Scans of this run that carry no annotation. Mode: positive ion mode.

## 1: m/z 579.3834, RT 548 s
mass	RelativeIntensity
393.188	9
409.181	11
411.200	13
465.243	55
466.247	12
467.202	11
467.260	142
468.260	47
469.260	7
521.300	10
523.322	37
524.324	15
577.367	152
579.383	1000

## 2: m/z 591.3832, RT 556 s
mass	RelativeIntensity
104.103	28
184.071	60
279.158	31
337.229	24
423.193	32
479.260	199
480.259	57
535.313	45
536.320	27
587.535	33
588.548	290
589.474	28
589.553	109
591.383	1000

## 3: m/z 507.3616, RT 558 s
mass	RelativeIntensity
282.270	15
449.248	16
451.294	22
505.351	131
507.363	1000

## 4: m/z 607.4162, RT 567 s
mass	RelativeIntensity
94.077	45
184.069	84
282.278	110
299.301	43
309.325	47
310.308	88
327.332	49
439.230	44
493.275	150
495.287	221
551.344	83
605.395	214
607.414	1000

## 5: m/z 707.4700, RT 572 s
mass	RelativeIntensity
184.071	798
185.074	95
521.265	29
595.342	111
596.346	26
651.415	30
705.451	150
707.469	1000

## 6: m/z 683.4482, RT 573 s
mass	RelativeIntensity
203.065	259
221.078	210
223.095	123
231.064	104
249.074	278
267.086	138
277.067	159
277.140	158
295.080	349
305.133	215
313.091	173
323.144	177
681.426	280
683.447	1000

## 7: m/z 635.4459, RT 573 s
mass	RelativeIntensity
121.099	26
250.249	27
264.270	66
268.259	32
268.300	32
579.389	60
580.386	40
633.434	186
635.447	1000

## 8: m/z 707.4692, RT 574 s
mass	RelativeIntensity
184.071	616
185.073	75
521.273	25
595.344	104
596.346	31
651.403	46
705.454	109
707.467	1000

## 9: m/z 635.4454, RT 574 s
mass	RelativeIntensity
81.070	59
165.015	61
242.238	53
251.246	63
264.264	166
268.298	99
310.302	58
577.368	67
579.397	71
633.429	407
635.444	1000

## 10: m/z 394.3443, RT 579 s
mass	RelativeIntensity
124.994	14
134.094	172
135.104	15
149.023	19
184.073	74
185.072	13
322.251	33
323.254	44
324.261	16
394.344	1000

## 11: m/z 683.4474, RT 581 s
mass	RelativeIntensity
184.074	70
252.265	107
264.265	403
265.270	31
266.271	26
379.210	27
571.311	77
572.325	54
627.380	57
681.432	47
683.445	1000

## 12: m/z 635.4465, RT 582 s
mass	RelativeIntensity
250.246	25
263.186	14
264.265	22
268.299	19
523.327	10
577.369	28
579.385	36
580.400	18
633.431	225
635.446	1000

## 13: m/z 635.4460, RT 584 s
mass	RelativeIntensity
250.248	11
264.269	20
265.270	10
268.295	13
269.297	13
459.307	9
505.281	7
521.304	12
523.318	16
577.368	14
579.387	48
580.383	14
633.430	122
635.446	1000

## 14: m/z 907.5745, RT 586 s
mass	RelativeIntensity
184.073	212
185.084	38
267.997	44
283.015	155
283.994	55
305.921	51
305.979	568
306.983	142
355.061	76
601.522	45
804.545	40
905.541	83
907.572	1000

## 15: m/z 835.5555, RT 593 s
mass	RelativeIntensity
146.979	50
184.071	521
185.077	47
355.064	26
449.196	35
551.261	28
721.409	26
723.432	49
724.425	28
779.514	20
780.486	18
780.542	22
833.531	214
835.548	1000

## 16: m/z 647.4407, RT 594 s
mass	RelativeIntensity
179.105	57
184.070	179
252.269	110
264.266	1000
282.281	56
535.315	240
536.326	60
632.623	78
647.441	834

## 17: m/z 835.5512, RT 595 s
mass	RelativeIntensity
86.097	32
146.978	37
184.072	354
281.050	17
575.502	17
652.593	18
721.398	17
723.432	34
724.425	20
774.583	29
779.494	32
780.476	18
833.534	192
835.553	1000

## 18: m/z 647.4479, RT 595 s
mass	RelativeIntensity
184.070	178
252.274	60
264.175	49
264.266	873
265.272	64
282.274	261
335.212	67
481.208	57
535.320	222
536.323	100
591.379	79
647.445	1000

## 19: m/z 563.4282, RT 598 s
mass	RelativeIntensity
281.292	143
282.277	459
283.288	93
299.256	45
299.296	64
309.321	54
310.306	597
327.330	87
449.281	54
451.303	67
561.303	42
561.408	188
561.473	78
563.422	1000

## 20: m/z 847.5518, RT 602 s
mass	RelativeIntensity
146.983	99
167.054	94
184.070	413
223.060	238
285.012	124
297.091	89
299.064	232
355.068	649
356.063	143
359.029	149
371.095	122
429.085	104
781.564	94
847.552	1000

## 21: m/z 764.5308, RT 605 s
mass	RelativeIntensity
184.071	1000
185.076	311
186.074	131
187.082	41
330.280	38
339.296	36
479.245	51
625.507	37
627.531	113
707.471	82
708.457	44
761.515	203
762.523	155
764.532	599

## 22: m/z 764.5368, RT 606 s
mass	RelativeIntensity
149.134	35
184.071	1000
185.074	232
186.075	224
203.179	43
341.305	58
479.229	35
624.500	35
625.511	55
627.527	88
651.399	45
761.506	184
762.524	182
764.533	837

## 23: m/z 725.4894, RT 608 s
mass	RelativeIntensity
165.090	204
184.071	249
185.082	46
253.073	59
264.263	95
296.069	75
296.121	1000
297.116	171
298.119	62
337.274	114
355.072	52
363.277	43
542.483	62
725.491	234

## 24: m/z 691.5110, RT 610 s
mass	RelativeIntensity
184.069	131
579.379	88
581.374	54
689.497	199
691.506	1000

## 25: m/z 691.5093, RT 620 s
mass	RelativeIntensity
184.072	29
249.112	19
505.307	21
577.365	33
579.381	73
580.405	27
581.395	26
689.497	229
691.507	1000

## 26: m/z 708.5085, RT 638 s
mass	RelativeIntensity
383.137	116
439.204	376
495.264	1000
496.266	365
497.281	55
551.328	849
552.328	320
553.341	67
607.315	70
607.390	886
608.391	340
609.398	83
663.452	486
664.456	244

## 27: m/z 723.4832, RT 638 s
mass	RelativeIntensity
439.198	113
440.200	32
495.262	538
496.262	135
551.325	482
552.327	167
553.326	40
607.388	364
608.391	203
609.391	47
663.450	235
664.460	100
685.433	1000
686.439	186

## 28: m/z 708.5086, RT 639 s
mass	RelativeIntensity
439.202	194
440.209	57
495.261	860
496.262	205
497.265	54
551.327	1000
552.329	455
553.330	93
607.391	786
608.390	399
609.384	55
639.490	41
663.449	555
664.452	302

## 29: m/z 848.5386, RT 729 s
mass	RelativeIntensity
146.980	948
184.072	784
478.334	62
502.331	71
575.504	174
576.502	120
597.486	579
598.495	152
721.475	550
722.485	243
723.485	85
780.553	1000
781.555	508
782.547	116

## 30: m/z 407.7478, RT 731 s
mass	RelativeIntensity
86.094	157
124.998	405
130.998	154
140.984	165
163.014	745
170.996	165
174.989	283
181.025	192
184.072	1000
185.010	227
189.006	475
191.000	165
333.151	139
335.166	226

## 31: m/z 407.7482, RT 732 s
mass	RelativeIntensity
86.095	193
124.998	498
140.984	160
163.014	771
170.995	211
174.989	317
181.023	194
184.072	1000
185.009	230
189.005	523
191.001	174
225.041	150
333.150	185
335.165	311

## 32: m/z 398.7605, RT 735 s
mass	RelativeIntensity
86.095	55
124.998	79
163.013	219
181.024	47
184.073	110
216.977	60
313.204	94
319.192	337
320.198	54
331.213	134
337.203	1000
338.205	196
339.213	38
355.214	70

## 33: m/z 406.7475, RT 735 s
mass	RelativeIntensity
86.094	144
124.998	415
163.014	666
174.988	131
181.025	162
184.072	554
189.004	197
255.067	152
331.136	167
333.149	430
334.161	172
335.166	1000
336.169	243
351.164	182

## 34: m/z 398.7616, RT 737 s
mass	RelativeIntensity
86.095	53
115.959	77
124.998	148
133.969	89
163.014	226
184.072	96
216.978	57
313.203	95
319.192	310
320.198	61
331.215	88
337.204	1000
338.205	191
355.213	78

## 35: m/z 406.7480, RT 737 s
mass	RelativeIntensity
124.999	265
163.013	725
181.026	282
184.073	503
214.939	130
255.066	246
256.002	213
283.115	163
331.133	193
333.150	694
334.152	144
335.164	1000
336.168	259
351.163	159

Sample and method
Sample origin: Homo sapiens
Instrument: maXis
Material: plasma
Project: S aureus infection biomarkers
